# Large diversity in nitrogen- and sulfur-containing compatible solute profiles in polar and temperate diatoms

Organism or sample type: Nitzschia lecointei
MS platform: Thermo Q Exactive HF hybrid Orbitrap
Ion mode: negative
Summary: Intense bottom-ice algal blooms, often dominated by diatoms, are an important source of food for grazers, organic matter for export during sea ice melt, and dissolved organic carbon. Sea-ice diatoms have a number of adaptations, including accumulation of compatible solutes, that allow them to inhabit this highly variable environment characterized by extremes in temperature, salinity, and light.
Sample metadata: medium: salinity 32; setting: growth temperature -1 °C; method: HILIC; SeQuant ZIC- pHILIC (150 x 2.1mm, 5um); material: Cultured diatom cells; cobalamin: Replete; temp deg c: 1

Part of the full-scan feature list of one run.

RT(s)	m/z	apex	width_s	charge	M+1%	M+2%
189	100.039	1.3e5	10	-	-	-
190	120.056	4.4e5	16	-	-	-
191	60.957	2.5e5	7	-	-	-
192	130.040	3.5e5	16	-	-	-
192	82.029	3.4e5	9	-	-	-
192	90.970	1.4e5	14	-	-	-
192	171.102	9.2e4	14	-	-	-
193	60.869	5.4e5	7	-	-	-
193	145.051	5.0e5	11	-	-	-
193	131.035	3.1e5	10	-	-	-
193	157.051	2.8e5	7	-	-	-
193	147.067	2.5e5	10	-	-	-
193	111.055	2.2e5	18	-	-	-
193	122.035	1.7e5	10	-	-	-
193	88.039	1.4e5	17	-	-	-
193	162.067	1.2e5	9	-	-	-
193	115.003	1.1e5	12	-	-	-
194	74.993	1.7e5	59	-	-	-
194	214.080	2.3e5	27	-	-	-
195	65.013	6.9e5	9	-	-	-
195	205.160	6.4e5	479	-	-	-
195	92.024	4.9e5	7	-	-	-
195	163.062	3.1e5	10	-	-	-
195	121.040	2.4e5	30	-	-	-
195	110.035	2.2e5	14	-	-	-
195	186.078	2.1e5	10	-	-	-
195	124.051	2.0e5	8	-	-	-
195	96.056	1.6e5	8	-	-	-
195	74.024	1.6e5	5	-	-	-
195	117.018	1.2e5	30	-	-	-
195	134.894	9.4e4	9	-	-	-
196	132.056	6.6e5	10	-	-	-
196	123.055	3.2e5	11	-	-	-
196	81.045	3.1e5	5	-	-	-
196	133.051	2.6e5	11	-	-	-
196	148.051	2.2e5	15	-	-	-
196	144.056	1.1e5	12	-	-	-
196	89.023	1.0e5	18	-	-	-
197	121.051	4.3e5	12	-	-	-
197	150.066	3.2e5	11	-	-	-
197	136.051	2.8e5	16	-	-	-
197	138.066	2.3e5	9	-	-	-
197	175.062	1.8e5	10	-	-	-
198	213.074	2.0e5	14	-	-	-
198	99.925	1.2e5	15	-	-	-
198	283.638	7.6e4	7	-	-	-
200	60.869	7.0e5	10	-	-	-
200	167.057	1.1e5	11	-	-	-
201	61.027	2.9e5	24	-	-	-
202	84.950	4.8e5	20	-	-	-
202	95.024	1.2e5	14	-	-	-
203	199.170	1.7e5	48	-	-	-
204	214.080	2.5e5	45	-	-	-
206	167.931	1.5e5	26	-	-	-
206	171.102	1.4e5	10	-	-	-
206	165.077	1.8e5	17	-	-	-
207	146.024	1.1e5	10	-	-	-
208	128.034	1.0e5	6	-	-	-
210	325.185	1.6e5	73	-	-	-
210	154.086	1.5e5	25	-	-	-
213	120.056	4.5e5	6	-	-	-
213	130.040	4.4e5	6	-	-	-
213	121.051	4.2e5	6	-	-	-
213	171.067	2.8e5	7	-	-	-
213	133.051	2.5e5	5	-	-	-
214	213.074	2.1e5	21	-	-	-
214	88.003	1.1e5	29	-	-	-
214	239.140	8.2e4	10	-	-	-
215	60.973	1.6e5	19	-	-	-
215	89.023	1.1e5	12	-	-	-
216	339.904	2.3e5	71	-	-	-
216	128.034	1.3e5	9	-	-	-
217	138.019	1.1e5	11	-	-	-
218	171.138	1.8e5	35	-	-	-
218	100.985	1.8e5	49	-	-	-
220	61.998	2.2e5	21	-	-	-
221	61.004	3.1e5	27	-	-	-
221	111.055	1.0e5	10	-	-	-
222	105.045	1.7e5	8	-	-	-
222	107.024	1.3e5	7	-	-	-
222	100.039	1.1e5	6	-	-	-
222	206.163	1.0e5	13	-	-	-
223	172.957	1.2e5	24	-	-	-
224	61.017	3.8e5	4	-	-	-
225	60.967	6.3e5	7	-	-	-
227	60.979	1.7e5	15	-	-	-
228	60.869	7.1e5	14	-	-	-
228	61.027	3.0e5	17	-	-	-
228	215.092	1.2e5	20	-	-	-
229	109.040	7.0e5	4	-	-	-
229	91.029	5.3e5	4	-	-	-
229	95.024	1.4e5	11	-	-	-
229	88.003	1.4e5	19	-	-	-
230	82.040	4.5e5	3	-	-	-
230	123.055	3.3e5	9	-	-	-
230	118.040	2.3e5	13	-	-	-
231	194.906	6.5e5	4	-	-	-
231	87.008	3.7e5	27	-	-	-
231	249.970	3.3e5	23	-	-	-
231	122.024	2.9e5	35	-	-	-
231	134.894	1.9e5	5	-	-	-
231	129.091	9.2e4	7	-	-	-
232	178.026	1.2e5	6	-	-	-
233	227.201	1.4e5	40	-	-	-
233	101.060	1.4e5	42	-	-	-
235	92.024	6.5e5	6	-	-	-
235	61.004	6.0e5	5	-	-	-
235	132.056	5.9e5	9	-	-	-
235	145.051	5.2e5	15	-	-	-
235	68.013	4.0e5	20	-	-	-
235	136.051	4.0e5	5	-	-	-
235	105.045	3.8e5	8	-	-	-
235	163.062	3.5e5	8	-	-	-
235	111.055	3.3e5	5	-	-	-
235	130.040	3.2e5	16	-	-	-
235	121.051	3.1e5	20	-	-	-
235	171.067	2.4e5	13	-	-	-
235	110.035	2.4e5	4	-	-	-
235	65.997	2.4e5	8	-	-	-
235	150.066	2.4e5	8	-	-	-
235	134.035	2.3e5	18	-	-	-
235	100.039	1.2e5	11	-	-	-
236	96.008	1.4e5	14	-	-	-
237	61.010	1.3e5	8	-	-	-
239	91.029	5.3e5	6	-	-	-
239	81.045	2.4e5	21	-	-	-
240	115.039	2.2e5	40	-	-	-
240	100.985	1.1e5	9	-	-	-
241	273.077	1.9e5	24	-	-	-
242	61.017	5.4e5	6	-	-	-
242	250.892	3.1e5	15	-	-	-
243	72.992	1.4e5	6	-	-	-
244	62.984	5.3e5	18	-	-	-
244	114.935	4.0e5	6	-	-	-
244	115.920	2.9e5	16	-	-	-
244	225.927	2.2e5	22	-	-	-
244	316.922	1.5e5	16	-	-	-
246	107.043	2.1e5	9	-	-	-
246	88.039	9.4e4	9	-	-	-
247	231.943	2.5e5	29	-	-	-
247	206.163	1.2e5	8	-	-	-
248	227.505	2.2e5	56	-	-	-
248	194.076	1.4e5	23	-	-	-
248	162.913	1.1e5	4	-	-	-
249	60.869	5.1e5	11	-	-	-
249	114.935	4.4e5	11	-	-	-
250	249.055	3.5e5	23	-	-	-
250	114.019	1.3e5	12	-	-	-
251	168.059	2.9e5	20	-	-	-
253	211.953	2.3e5	30	-	-	-
253	154.087	1.6e5	85	-	-	-
254	60.869	6.4e5	15	-	-	-
254	84.008	1.5e5	18	-	-	-
255	86.024	2.5e5	6	-	-	-
255	111.019	1.8e5	17	-	-	-
257	60.947	3.6e5	35	-	-	-
257	61.036	3.1e5	19	-	-	-
257	96.008	1.2e5	9	-	-	-
257	60.957	2.5e5	12	-	-	-
258	73.028	3.2e5	32	-	-	-
261	61.017	5.0e5	11	-	-	-
262	71.013	5.2e5	54	-	-	-
263	133.051	6.1e5	6	-	-	-
263	157.015	5.3e5	104	-	-	-
263	134.035	4.3e5	5	-	-	-
263	136.051	3.6e5	6	-	-	-
263	148.051	3.6e5	11	-	-	-
263	150.066	3.2e5	5	-	-	-
263	123.055	3.1e5	20	-	-	-
263	210.059	2.8e5	13	-	-	-
263	88.003	1.5e5	19	-	-	-
264	60.967	5.9e5	14	-	-	-
265	227.201	1.6e5	37	-	-	-
266	180.090	2.4e5	8	-	-	-
267	61.027	3.1e5	47	-	-	-
268	82.040	4.7e5	19	-	-	-
268	92.024	3.7e5	6	-	-	-
268	96.056	1.1e5	6	-	-	-
269	61.115	6.9e5	29	-	-	-
269	60.869	6.7e5	14	-	-	-
269	68.013	2.4e5	22	-	-	-
269	81.045	2.3e5	13	-	-	-
269	138.066	1.4e5	11	-	-	-
269	114.019	1.1e5	11	-	-	-
270	65.013	6.1e5	6	-	-	-
270	99.019	2.1e5	7	-	-	-
270	111.055	1.5e5	19	-	-	-
270	61.006	1.5e5	7	-	-	-
270	74.024	1.3e5	6	-	-	-
270	132.056	6.7e5	14	-	-	-
270	157.051	2.7e5	5	-	-	-
271	178.081	2.4e5	19	-	-	-
271	135.097	1.5e5	31	-	-	-
272	180.093	4.4e5	31	-	-	-
273	239.140	1.4e5	11	-	-	-
273	74.993	1.4e5	34	-	-	-
274	121.028	1.6e5	56	-	-	-
274	165.019	1.4e5	29	-	-	-
274	146.024	8.1e4	8	-	-	-
275	277.145	1.0e5	10	-	-	-
